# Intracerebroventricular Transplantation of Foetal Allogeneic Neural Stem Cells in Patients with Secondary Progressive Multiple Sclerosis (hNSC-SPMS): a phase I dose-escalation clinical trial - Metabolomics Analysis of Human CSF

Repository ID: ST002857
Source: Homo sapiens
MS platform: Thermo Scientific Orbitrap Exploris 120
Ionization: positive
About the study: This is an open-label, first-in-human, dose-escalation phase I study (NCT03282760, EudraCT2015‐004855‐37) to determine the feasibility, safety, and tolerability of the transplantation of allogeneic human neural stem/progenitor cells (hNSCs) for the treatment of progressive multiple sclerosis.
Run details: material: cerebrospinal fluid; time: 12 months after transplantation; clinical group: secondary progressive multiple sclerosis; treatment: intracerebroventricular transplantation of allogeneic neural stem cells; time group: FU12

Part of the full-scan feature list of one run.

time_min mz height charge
4.28 234.634 5.2e4 -
4.28 90.507 5.9e5 -
4.28 100.112 5.6e4 -
4.29 100.040 5.7e4 -
4.29 178.975 5.5e4 -
4.30 113.029 8.7e4 -
4.30 109.515 6.2e4 -
4.30 704.212 5.1e4 -
4.31 115.017 5.4e4 -
4.31 112.520 1.2e5 -
4.31 72.937 6.0e4 -
4.31 171.102 5.7e4 -
4.32 181.996 7.7e4 -
4.32 111.023 6.6e4 -
4.33 108.518 1.1e5 -
4.33 404.817 5.5e4 -
4.33 130.050 5.2e4 -
4.33 115.964 3.0e5 -
4.33 110.542 8.0e4 -
4.33 114.017 7.7e4 -
4.34 115.017 5.2e4 -
4.34 68.993 8.1e5 -
4.35 101.012 8.1e4 -
4.35 249.593 7.6e4 -
4.35 373.081 5.6e4 -
4.36 98.016 1.1e5 -
4.36 91.028 7.7e4 -
4.36 94.546 5.6e4 -
4.36 221.035 5.1e4 -
4.37 181.996 5.1e4 -
4.37 169.960 5.5e4 -
4.38 156.991 1.8e5 -
4.38 119.029 1.1e5 -
4.38 297.037 5.9e4 -
4.39 343.248 6.2e4 -
4.39 115.964 2.9e5 -
4.39 535.171 5.2e4 -
4.39 149.940 5.2e4 -
4.40 119.029 1.6e5 -
4.41 254.220 5.3e4 -
4.41 90.507 4.8e5 -
4.41 113.029 7.7e4 -
4.41 67.996 5.9e4 -
4.42 68.993 7.4e5 -
4.42 115.964 2.5e5 -
4.42 113.029 7.9e4 -
4.43 93.504 6.3e4 -
4.43 160.972 5.5e4 -
4.44 98.014 2.1e5 -
4.44 119.029 1.3e5 -
4.45 373.105 6.7e4 -
4.45 333.547 5.7e4 -
4.46 147.970 5.3e4 -
4.46 111.023 7.6e4 -
4.46 83.086 5.6e4 -
4.46 101.011 5.6e4 -
4.48 296.538 8.1e4 -
4.48 98.016 1.1e5 -
4.49 113.029 6.6e4 -
4.50 90.507 3.8e5 -
4.50 115.964 2.1e5 -
4.51 68.993 6.5e5 -
4.53 87.505 5.1e4 -
4.53 119.029 1.2e5 -
4.53 125.536 5.4e4 -
4.55 112.520 6.9e4 -
4.55 90.507 4.0e5 -
4.56 115.964 2.0e5 -
4.56 97.969 6.4e4 -
4.56 120.526 5.6e4 -
4.56 78.500 5.3e4 -
4.57 98.016 8.4e4 -
4.58 78.500 5.2e4 -
4.60 90.507 3.5e5 -
4.60 119.029 1.2e5 -
4.61 68.993 5.6e5 -
4.61 115.017 5.5e4 -
4.62 90.507 3.8e5 -
4.62 115.075 6.0e4 -
4.64 170.488 5.5e4 -
4.65 68.993 6.0e5 -
4.65 112.519 6.1e4 -
4.66 119.029 1.1e5 -
4.66 98.016 9.1e4 -
4.67 113.029 6.0e4 -
4.68 249.593 5.3e4 -
4.71 99.515 7.3e4 -
4.71 98.016 8.5e4 -
4.72 119.090 5.6e4 -
4.72 87.044 6.5e4 -
4.72 318.887 5.9e4 -
4.73 90.507 4.1e5 -
4.73 87.505 5.6e4 -
4.73 101.060 5.5e4 -
4.75 98.016 9.0e4 -
4.76 71.029 5.9e4 -
4.77 101.012 5.4e4 -
4.77 116.524 5.1e4 -
4.79 171.102 5.1e4 -
4.79 90.507 3.4e5 -
